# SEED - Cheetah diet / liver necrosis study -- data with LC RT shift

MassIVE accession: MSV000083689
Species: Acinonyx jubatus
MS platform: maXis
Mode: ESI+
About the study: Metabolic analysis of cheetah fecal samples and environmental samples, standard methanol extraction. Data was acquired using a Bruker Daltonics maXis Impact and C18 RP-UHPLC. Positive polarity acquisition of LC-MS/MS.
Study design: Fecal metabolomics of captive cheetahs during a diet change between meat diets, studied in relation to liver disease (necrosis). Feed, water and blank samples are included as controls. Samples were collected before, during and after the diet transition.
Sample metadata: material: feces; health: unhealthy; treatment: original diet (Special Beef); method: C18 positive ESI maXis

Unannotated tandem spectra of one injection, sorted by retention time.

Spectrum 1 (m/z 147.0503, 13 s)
68.982=1760; 70.979=753; 84.080=5668; 84.959=9999; 86.993=1839; 88.952=1135; 88.993=413; 102.971=986; 105.003=838; 117.041=424

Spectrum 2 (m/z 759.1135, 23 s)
121.065=3630; 138.091=1221; 540.008=300; 622.028=9999; 623.031=1752; 624.036=301

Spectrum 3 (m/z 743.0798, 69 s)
122.058=1476; 210.050=994; 622.035=465; 644.007=9999; 645.015=2021

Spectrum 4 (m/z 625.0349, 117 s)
393.972=248; 455.989=204; 475.994=209; 477.991=450; 540.006=1188; 541.010=214; 558.018=377; 622.029=9999; 623.032=1739

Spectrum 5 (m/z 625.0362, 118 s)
393.970=216; 455.988=218; 475.996=254; 477.990=393; 540.006=1003; 558.017=339; 622.029=9999; 623.032=1763

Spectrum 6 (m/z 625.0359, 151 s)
393.971=251; 455.988=233; 475.995=236; 477.990=417; 540.006=1106; 558.017=385; 622.029=9999; 623.031=1662

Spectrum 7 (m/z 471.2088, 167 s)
132.066=1866; 136.078=448; 149.072=651; 195.076=6738; 213.088=453; 223.070=9999; 224.071=1570; 260.135=453; 294.149=1035; 295.149=471; 323.145=465

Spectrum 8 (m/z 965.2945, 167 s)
247.083=596; 249.062=529; 265.091=549; 965.295=9999

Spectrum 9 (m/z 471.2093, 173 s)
128.071=308; 132.066=1631; 133.075=300; 161.072=476; 195.076=9062; 196.082=771; 213.089=414; 223.071=9999; 224.075=1262; 225.079=318; 232.147=369; 237.125=589; 294.145=1432; 322.141=948

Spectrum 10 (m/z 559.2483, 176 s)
97.029=981; 115.040=1476; 127.040=968; 133.049=2143; 157.050=1050; 173.093=838; 197.129=983; 201.086=769; 229.070=782; 231.135=3415; 344.182=9999; 345.187=2084; 476.223=5717; 477.230=1510

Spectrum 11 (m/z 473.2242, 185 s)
116.070=1489; 122.059=200; 161.068=211; 166.050=305; 167.083=262; 195.077=6181; 196.079=586; 213.087=365; 223.071=9999; 224.075=1225; 232.143=243; 294.144=1036; 322.140=738

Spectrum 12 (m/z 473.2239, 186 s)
116.071=1332; 122.060=241; 166.050=254; 195.077=6645; 196.079=698; 213.087=419; 223.071=9999; 224.074=1260; 232.144=325; 241.083=200; 294.144=1060; 322.139=706

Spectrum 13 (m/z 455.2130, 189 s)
116.070=1238; 122.060=269; 161.070=257; 166.049=347; 179.081=207; 195.076=7895; 196.079=833; 213.088=338; 223.071=9999; 224.074=1404; 232.144=382; 294.145=847; 322.139=574

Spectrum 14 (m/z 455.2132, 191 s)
116.070=1422; 122.060=310; 133.075=221; 166.051=335; 167.082=273; 179.083=244; 195.076=8295; 196.079=965; 213.088=309; 223.071=9999; 224.075=1290; 232.143=377; 294.146=725; 322.139=563

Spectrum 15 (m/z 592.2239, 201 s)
70.066=319; 116.072=254; 132.065=607; 137.059=4182; 138.064=311; 173.091=514; 177.055=2671; 179.070=9999; 180.072=1201; 187.106=248; 293.103=324; 309.097=631; 311.112=2477; 312.114=343

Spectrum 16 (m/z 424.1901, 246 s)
81.056=340; 110.072=332; 124.075=1328; 126.021=361; 177.101=369; 180.102=9999; 181.106=1830; 208.099=361; 224.068=315; 229.135=319; 303.170=1332; 304.174=436; 306.181=336

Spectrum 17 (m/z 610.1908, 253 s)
131.048=305; 137.059=781; 151.041=905; 179.070=1754; 180.073=496; 181.050=9999; 182.053=991; 209.083=392; 219.065=387; 236.095=349; 343.166=1114; 344.170=310; 503.161=329; 610.191=1053

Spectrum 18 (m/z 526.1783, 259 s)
148.005=401; 214.952=349; 369.180=401; 387.183=1258; 388.191=465; 405.195=754; 423.206=623; 485.151=6020; 486.155=936; 487.157=428; 503.163=9999; 504.166=2248; 505.162=1237; 521.177=440

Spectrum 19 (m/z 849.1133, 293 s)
271.060=9999; 272.067=1494; 309.009=3239; 327.017=2021; 345.028=3840; 346.029=1154; 363.042=4599; 364.047=915; 464.284=4560; 465.290=906; 579.064=9438; 580.064=2517; 597.071=7367; 598.074=3396

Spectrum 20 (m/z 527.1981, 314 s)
355.261=583; 393.213=5439; 394.216=1648; 411.221=9999; 412.227=2751; 429.233=4797; 430.237=1009; 447.243=2140; 448.245=1057; 465.252=855; 491.177=804; 509.187=2290; 510.191=572; 527.198=6298

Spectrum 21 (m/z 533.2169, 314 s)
119.084=381; 142.939=9999; 160.946=381; 241.098=342; 355.272=657; 356.261=429; 413.266=3894; 414.271=1006; 417.240=1101; 431.277=771; 530.201=342; 530.359=590; 531.334=460; 533.215=1384

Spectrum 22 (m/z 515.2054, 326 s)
142.939=9486; 144.934=612; 258.147=444; 395.257=9999; 396.260=2461; 515.201=840

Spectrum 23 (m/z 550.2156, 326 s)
395.225=1278; 411.222=5478; 412.225=1698; 429.230=3779; 447.241=8949; 448.244=2866; 465.251=978; 509.183=5200; 510.193=1333; 511.206=1470; 527.199=9999; 528.200=3391; 529.195=1065; 545.210=2370

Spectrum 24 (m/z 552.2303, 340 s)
357.279=1206; 395.226=7421; 396.232=1681; 413.237=9169; 414.239=1954; 431.248=3606; 432.248=1112; 493.194=9999; 494.193=1614; 511.204=7797; 512.206=2157; 513.201=969; 529.214=3401; 530.220=1161

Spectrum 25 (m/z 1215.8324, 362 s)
805.530=327; 823.540=9999; 824.544=4992; 825.546=1577; 826.548=330

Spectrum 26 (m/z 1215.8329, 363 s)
435.249=402; 819.509=1122; 820.514=1266; 821.523=9848; 822.528=5165; 823.539=9999; 824.543=4746; 825.540=1449; 826.540=420; 827.544=319

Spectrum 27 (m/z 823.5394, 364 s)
413.237=1306; 429.237=1603; 431.251=1556; 435.248=1793; 447.245=793; 449.259=1863; 465.256=1557; 467.268=1066; 625.374=820; 626.374=691; 805.528=1204; 806.528=639; 821.525=6396; 823.540=9999

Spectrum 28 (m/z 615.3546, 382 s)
121.101=551; 195.140=803; 261.179=624; 321.258=703; 339.266=1068; 357.280=9999; 358.285=1931; 411.197=4306; 412.198=995; 415.286=1048; 429.209=2734; 430.206=889; 431.209=1214; 431.253=876

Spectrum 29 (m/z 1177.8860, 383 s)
339.269=889; 340.272=227; 357.280=9999; 358.283=3820; 359.286=483; 375.290=2646; 376.293=711; 393.300=304; 767.582=430; 768.586=235; 785.593=2189; 786.596=1190; 787.600=320

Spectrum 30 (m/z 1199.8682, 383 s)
415.283=9999; 416.286=2619; 417.289=414; 433.293=1312; 434.297=336; 807.575=1766; 808.578=935; 809.582=263

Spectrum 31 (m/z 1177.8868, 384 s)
339.269=807; 340.273=210; 357.280=9999; 358.283=3435; 359.286=435; 375.290=2236; 376.293=600; 393.300=242; 767.582=323; 785.593=1581; 786.596=871; 787.600=235

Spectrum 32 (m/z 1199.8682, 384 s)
413.267=539; 415.283=9999; 416.286=2583; 417.289=420; 433.294=1329; 434.297=364; 807.574=1765; 808.578=953; 809.580=244

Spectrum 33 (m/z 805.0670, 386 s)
357.280=2303; 358.284=537; 413.267=3742; 414.271=987; 415.282=9999; 416.286=1898; 417.289=215; 433.294=1418; 434.297=276; 608.420=341; 608.920=280

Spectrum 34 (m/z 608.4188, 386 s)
195.138=455; 247.171=445; 357.280=9999; 358.283=2381; 413.238=809; 429.230=1263; 431.247=2802; 432.251=810; 447.242=1655; 448.248=407; 449.258=3532; 450.263=789; 465.253=394; 467.270=1307

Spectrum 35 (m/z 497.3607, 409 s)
123.113=363; 135.117=507; 147.117=816; 161.134=420; 171.103=313; 175.149=338; 184.071=1027; 207.174=355; 382.318=392; 421.345=379; 437.210=408; 497.362=9999

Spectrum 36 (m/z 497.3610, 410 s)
86.094=438; 104.107=705; 125.001=456; 136.924=456; 149.132=461; 161.133=355; 166.064=429; 184.074=9999; 185.077=1075; 258.108=373; 439.360=503; 478.334=604; 497.358=5776

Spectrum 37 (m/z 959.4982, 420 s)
959.413=536; 959.500=9999

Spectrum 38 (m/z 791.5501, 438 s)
301.135=496; 397.241=568; 399.328=423; 415.252=5219; 416.257=1316; 417.249=418; 433.263=7699; 434.269=2452; 451.273=9999; 452.279=4196; 469.289=392; 791.547=5068

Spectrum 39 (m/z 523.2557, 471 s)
124.082=489; 184.073=583; 483.352=482; 523.253=9999

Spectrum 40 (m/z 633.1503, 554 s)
149.045=316; 223.064=709; 224.065=325; 225.059=480; 285.008=437; 287.010=452; 299.066=467; 301.059=310; 355.072=506; 356.069=327; 357.069=1271; 358.066=342; 361.020=280; 633.151=9999

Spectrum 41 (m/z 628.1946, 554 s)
73.046=1348; 223.065=5527; 225.043=2644; 267.001=1623; 281.052=1722; 285.011=2381; 286.012=1507; 299.063=4660; 300.062=1327; 355.069=9999; 356.071=3083; 357.068=1869; 359.028=1318; 371.104=1550

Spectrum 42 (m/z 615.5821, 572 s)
615.583=9999

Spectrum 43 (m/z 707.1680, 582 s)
223.066=499; 225.048=223; 285.011=251; 287.008=295; 299.066=356; 301.061=347; 343.016=200; 355.069=580; 356.072=563; 357.069=677; 358.066=246; 361.026=292; 431.092=195; 707.169=9999

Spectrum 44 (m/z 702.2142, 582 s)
223.065=4111; 225.050=1193; 281.053=1963; 285.009=1983; 299.062=4709; 341.019=1463; 355.070=9999; 356.068=3840; 357.068=1648; 358.068=1225; 359.028=3593; 360.029=1271; 371.102=3200; 429.089=2651

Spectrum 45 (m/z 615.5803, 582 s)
540.001=487; 615.580=9999

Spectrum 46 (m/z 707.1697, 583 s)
223.067=334; 225.062=192; 283.049=277; 285.007=220; 299.067=198; 302.064=193; 355.069=650; 356.070=427; 357.068=771; 358.074=167; 360.033=215; 361.030=374; 373.097=380; 707.168=9999

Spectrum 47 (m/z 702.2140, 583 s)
223.065=2951; 266.999=1986; 281.051=2110; 282.052=1296; 285.010=1919; 297.084=1622; 299.061=2883; 341.020=2295; 355.069=9999; 356.075=1975; 357.067=1841; 359.028=2693; 371.098=1504; 429.091=2627

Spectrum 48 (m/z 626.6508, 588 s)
190.901=1448; 287.950=608; 353.958=685; 393.975=613; 456.999=751; 476.993=905; 477.991=691; 540.008=709; 541.011=1686; 542.010=816; 559.023=905; 623.032=9999; 624.035=9003; 625.039=1066

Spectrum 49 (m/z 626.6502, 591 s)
190.903=864; 269.941=550; 289.942=434; 393.972=405; 394.974=627; 415.976=473; 478.985=695; 541.011=1631; 542.012=439; 559.017=709; 622.031=719; 623.033=9999; 624.037=8339; 625.030=1153

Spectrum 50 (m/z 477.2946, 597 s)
80.947=501; 147.117=507; 251.049=860; 253.042=9999; 254.047=2069; 271.051=712; 307.111=607; 309.107=6318; 310.108=1288; 327.123=412; 365.168=3203; 366.173=1055; 461.258=522

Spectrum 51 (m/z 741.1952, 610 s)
149.045=2846; 167.056=2900; 221.083=2087; 225.043=2619; 239.095=3098; 281.051=4506; 299.063=9999; 300.064=2910; 341.018=2344; 344.977=1526; 355.069=2160; 359.028=4890; 360.027=2141; 415.035=2424

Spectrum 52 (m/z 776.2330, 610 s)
223.064=2624; 281.051=1903; 285.009=1921; 299.062=3291; 300.064=1058; 341.018=1979; 355.070=9999; 356.070=3205; 357.071=2364; 359.027=3454; 360.028=1321; 371.101=3286; 372.102=1428; 429.088=2147

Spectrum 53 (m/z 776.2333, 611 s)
223.065=2250; 281.050=2507; 285.008=1200; 299.062=3496; 341.020=2110; 355.070=9999; 356.070=3562; 357.068=3315; 359.033=3349; 360.030=1540; 361.030=888; 371.103=2959; 429.089=1429; 445.123=1379

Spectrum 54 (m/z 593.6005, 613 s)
282.285=329; 309.328=1728; 310.312=9999; 311.315=2754; 312.320=351; 327.336=2636; 328.337=635; 433.299=544; 593.595=652

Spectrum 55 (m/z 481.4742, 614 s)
198.187=1390; 225.234=1092; 226.218=9643; 227.220=1843; 243.243=964; 254.259=384; 281.295=1562; 282.280=9999; 283.281=2239; 299.306=1092; 310.308=1164; 311.315=426; 327.338=336; 481.470=467

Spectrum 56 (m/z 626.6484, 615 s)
190.904=314; 393.975=403; 475.991=337; 476.999=363; 477.997=485; 478.995=329; 540.008=467; 541.012=991; 542.007=781; 559.023=301; 622.026=539; 623.032=9999; 624.035=6938; 625.043=1037

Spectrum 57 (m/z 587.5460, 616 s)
310.310=649; 558.018=1384; 587.549=9999

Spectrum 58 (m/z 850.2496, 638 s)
223.065=2055; 281.053=1656; 285.012=1462; 299.062=2597; 301.061=1154; 341.020=1213; 355.070=9999; 356.072=3152; 357.068=1494; 359.036=1761; 371.100=3720; 372.098=1236; 429.089=1462; 445.116=1367

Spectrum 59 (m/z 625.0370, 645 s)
393.970=262; 455.987=226; 475.994=310; 477.989=459; 540.007=1236; 558.018=397; 622.029=9999; 623.032=1853

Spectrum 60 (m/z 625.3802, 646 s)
393.972=278; 455.987=228; 475.994=328; 477.990=482; 540.006=1346; 541.010=234; 558.017=468; 622.029=9999; 623.032=2678

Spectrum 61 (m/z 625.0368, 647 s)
393.971=226; 455.988=204; 475.996=225; 477.990=412; 540.006=1141; 558.017=326; 622.029=9999; 623.032=1787

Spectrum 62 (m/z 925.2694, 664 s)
223.064=2241; 281.052=1572; 299.063=3659; 341.020=1893; 355.071=9999; 356.071=2971; 357.067=2507; 359.028=3149; 371.103=4626; 372.101=1432; 429.089=3715; 430.091=1742; 445.121=1363; 922.004=2729

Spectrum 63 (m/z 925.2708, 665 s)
223.063=1784; 281.051=1493; 299.064=3183; 341.017=1418; 355.071=9999; 356.072=3715; 357.070=1692; 359.029=3008; 371.103=4306; 372.104=1418; 429.090=4089; 431.087=1756; 445.119=1935; 922.010=4106

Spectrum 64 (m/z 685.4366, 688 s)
117.960=106; 685.437=9999

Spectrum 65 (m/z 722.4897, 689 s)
439.204=1209; 440.205=204; 495.268=4580; 496.269=1394; 551.331=4333; 552.331=1261; 607.390=4338; 608.395=1678; 609.397=328; 663.456=2553; 664.456=1438; 685.436=9999; 686.438=2888

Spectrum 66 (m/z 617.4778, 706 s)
331.957=678; 393.967=1498; 413.972=603; 415.973=1139; 455.988=1409; 457.979=753; 475.993=1533; 477.987=1653; 496.004=713; 540.010=5908; 558.017=1799; 559.518=9999; 560.520=5248; 615.580=2286
